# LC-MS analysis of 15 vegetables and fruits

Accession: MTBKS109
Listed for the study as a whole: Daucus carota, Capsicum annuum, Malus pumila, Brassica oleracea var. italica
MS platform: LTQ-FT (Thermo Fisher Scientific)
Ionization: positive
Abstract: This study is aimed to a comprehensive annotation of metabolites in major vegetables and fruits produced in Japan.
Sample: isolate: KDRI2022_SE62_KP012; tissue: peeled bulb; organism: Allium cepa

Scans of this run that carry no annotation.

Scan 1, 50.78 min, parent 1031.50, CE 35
367.06 120
394.42 120
609.45 266
619.74 527
691.23 156
774.72 144
848.09 193
869.17 181
916.40 999
931.00 395
941.39 470
944.46 290
999.57 184
1012.70 193
1015.62 707

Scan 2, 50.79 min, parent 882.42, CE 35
560.35 121
653.61 669
656.45 380
684.84 170
702.15 281
735.02 999
800.38 268
815.64 773
853.31 157
863.80 453
868.21 588

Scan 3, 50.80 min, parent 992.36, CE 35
355.24 215
536.26 462
579.49 999
747.94 259
758.51 230
777.24 201
948.17 832
956.17 907

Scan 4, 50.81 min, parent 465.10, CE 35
303.07 999

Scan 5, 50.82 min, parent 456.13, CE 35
178.91 96
201.90 79
219.09 999
251.02 145
308.11 166
326.88 500
348.14 519
380.09 85
380.97 77

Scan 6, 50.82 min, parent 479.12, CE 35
317.08 999
461.01 51

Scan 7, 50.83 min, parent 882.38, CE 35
258.08 336
539.98 420
583.19 434
662.98 154
676.68 328
686.16 222
693.01 491
760.60 999
783.96 315
810.23 257
810.84 355
837.79 127
863.66 437
864.87 127

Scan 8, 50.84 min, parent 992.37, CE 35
351.18 999
564.72 355
910.87 858
955.12 770
973.85 664

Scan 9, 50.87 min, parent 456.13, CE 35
178.91 98
202.03 73
219.00 999
251.06 110
308.12 130
326.90 433
348.04 476
380.18 106
381.13 75

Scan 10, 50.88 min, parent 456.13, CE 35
179.04 135
180.04 67
202.01 65
203.03 80
219.02 999
219.96 998
250.97 117
251.98 125
308.17 109
309.08 204
326.91 383
328.00 575
348.19 332
349.13 779
380.21 58
381.02 131
382.07 163
439.27 61

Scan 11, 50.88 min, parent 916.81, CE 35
495.04 550
514.00 237
620.33 699
720.43 813
734.52 830
754.28 999
770.39 231
898.18 210

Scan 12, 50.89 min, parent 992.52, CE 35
593.30 357
742.64 245
820.57 489
824.47 144
830.59 269
834.63 335
876.44 336
891.31 159
893.53 347
928.47 999
969.86 448
973.49 420
974.68 392
975.56 178

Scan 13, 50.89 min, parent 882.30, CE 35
279.25 238
341.70 121
383.75 146
431.27 129
441.50 286
655.28 236
670.67 154
733.40 113
805.18 339
846.09 999
864.12 186

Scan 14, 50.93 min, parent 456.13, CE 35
178.99 88
201.99 80
218.98 999
250.96 126
308.14 151
326.87 441
348.06 506
380.06 95
381.05 76

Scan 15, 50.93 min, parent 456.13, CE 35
178.90 128
180.07 75
202.00 90
203.07 75
219.00 999
220.09 935
251.02 133
252.01 152
308.06 130
309.15 152
326.90 312
327.93 659
348.09 372
349.09 802
380.46 66
381.12 111
382.01 134
439.07 74

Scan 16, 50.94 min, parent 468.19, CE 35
179.93 42
243.92 46
270.98 794
288.75 999
303.99 142
305.07 57
305.94 275
380.12 46
388.84 49
410.57 44
414.43 40
421.87 42
450.38 154

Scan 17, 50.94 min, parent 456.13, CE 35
178.92 74
180.97 77
201.94 74
204.12 43
219.01 999
220.05 139
221.07 521
250.98 82
252.96 111
308.05 183
310.04 71
328.33 165
329.05 496
348.09 470
349.28 66
350.20 307
381.92 149
383.14 107

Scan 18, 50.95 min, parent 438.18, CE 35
241.10 241
258.95 999
420.09 84
420.85 50

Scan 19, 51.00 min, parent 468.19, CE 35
271.06 999
288.91 284
304.07 61
305.24 64
414.41 44
449.44 45

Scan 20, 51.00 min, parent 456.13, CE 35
178.94 96
179.94 44
201.98 87
202.98 73
219.01 973
220.01 999
250.99 123
252.02 130
308.11 122
309.14 181
326.88 277
327.92 726
348.22 318
349.10 714
381.07 190
382.00 144
439.15 78

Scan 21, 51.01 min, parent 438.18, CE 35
240.97 250
258.94 999
420.56 118

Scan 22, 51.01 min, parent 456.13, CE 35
178.95 88
181.02 50
202.02 116
219.00 999
220.05 151
221.12 532
251.02 81
252.97 103
308.04 117
309.21 41
310.12 82
326.89 59
328.28 224
328.99 533
348.10 398
349.15 81
350.09 297
382.13 119
383.09 94

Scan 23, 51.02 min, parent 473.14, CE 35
455.16 999

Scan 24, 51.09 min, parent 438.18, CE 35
241.09 285
258.96 999
420.54 110

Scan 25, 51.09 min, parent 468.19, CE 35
271.06 999
288.72 501
306.06 67

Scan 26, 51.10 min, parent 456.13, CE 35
178.96 68
181.05 72
202.00 64
219.06 999
220.02 150
221.00 577
250.96 102
253.04 91
308.06 149
310.12 122
327.06 79
328.30 161
328.93 531
348.17 379
349.37 119
350.19 273
380.21 76
381.28 40
382.06 118
383.07 135
440.24 46

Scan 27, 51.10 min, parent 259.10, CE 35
215.05 49
241.06 999

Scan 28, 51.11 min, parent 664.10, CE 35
517.01 60
645.95 999

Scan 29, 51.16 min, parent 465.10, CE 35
303.01 999

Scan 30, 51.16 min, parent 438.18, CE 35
241.04 157
241.95 247
259.17 739
260.06 999
421.39 103

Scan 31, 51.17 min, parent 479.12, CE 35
273.20 47
317.08 999
461.15 107

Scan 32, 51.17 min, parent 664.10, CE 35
517.03 60
645.98 999

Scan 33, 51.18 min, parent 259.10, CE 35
214.94 56
240.97 999

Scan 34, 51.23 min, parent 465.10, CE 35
303.04 999

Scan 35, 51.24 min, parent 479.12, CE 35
317.11 999
460.98 95

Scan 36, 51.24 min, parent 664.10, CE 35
517.02 95
646.06 999

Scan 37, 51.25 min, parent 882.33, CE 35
283.99 332
460.13 577
460.99 451
462.50 592
594.30 155
609.28 407
620.23 999
624.42 218
649.95 297
656.59 265
686.72 703
704.62 186
719.45 454
784.33 366
824.39 438
841.20 499
863.84 252

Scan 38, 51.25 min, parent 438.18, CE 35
240.98 100
242.13 297
259.11 659
259.99 999
404.11 85
420.97 186
421.66 148

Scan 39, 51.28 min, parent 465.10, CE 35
303.06 999

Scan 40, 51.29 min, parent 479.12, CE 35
317.18 999
460.95 76

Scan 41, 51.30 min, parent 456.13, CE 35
178.92 75
202.04 92
219.09 999
250.99 160
308.07 222
326.92 514
348.09 435
379.98 103
381.04 87
438.08 49

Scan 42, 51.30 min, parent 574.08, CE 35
289.13 54
427.04 77
445.07 999
499.09 71
555.93 123

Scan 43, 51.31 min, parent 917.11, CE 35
327.17 380
443.28 346
497.18 149
528.20 89
573.27 189
718.97 119
768.22 238
780.23 459
787.76 320
830.76 169
845.41 999
863.58 161
868.31 259
888.74 119
899.53 289

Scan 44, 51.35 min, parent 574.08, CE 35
445.06 999
499.01 85
555.99 65

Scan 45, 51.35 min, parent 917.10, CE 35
439.07 332
458.93 75
541.22 267
602.36 123
648.72 766
702.77 181
712.42 660
742.86 290
813.35 152
836.38 950
848.32 999
849.14 170
873.33 161
898.29 209

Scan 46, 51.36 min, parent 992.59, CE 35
530.22 119
665.62 810
671.35 126
813.61 386
823.87 226
858.78 227
859.56 379
861.97 326
863.42 173
877.22 199
879.00 266
894.08 360
905.70 72
946.95 359
960.18 999
960.87 54

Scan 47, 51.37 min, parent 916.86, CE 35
393.23 620
422.36 241
450.75 317
481.31 373
496.09 888
506.11 260
637.41 604
721.49 316
732.98 736
754.52 204
769.75 259
771.79 260
787.91 902
800.40 647
830.01 486
836.94 204
898.54 699
912.26 999

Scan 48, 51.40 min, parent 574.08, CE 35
445.00 999
499.09 61
555.93 81

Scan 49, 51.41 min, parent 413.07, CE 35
128.86 47
179.02 43
202.01 129
218.97 999
234.95 454
251.05 77
395.22 72

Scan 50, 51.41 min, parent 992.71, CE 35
344.92 221
513.96 65
528.23 141
567.31 138
753.28 285
795.39 131
823.55 125
830.80 267
847.88 156
959.51 61
960.48 999

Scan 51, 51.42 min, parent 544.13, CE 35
348.12 315
498.89 268
525.98 999
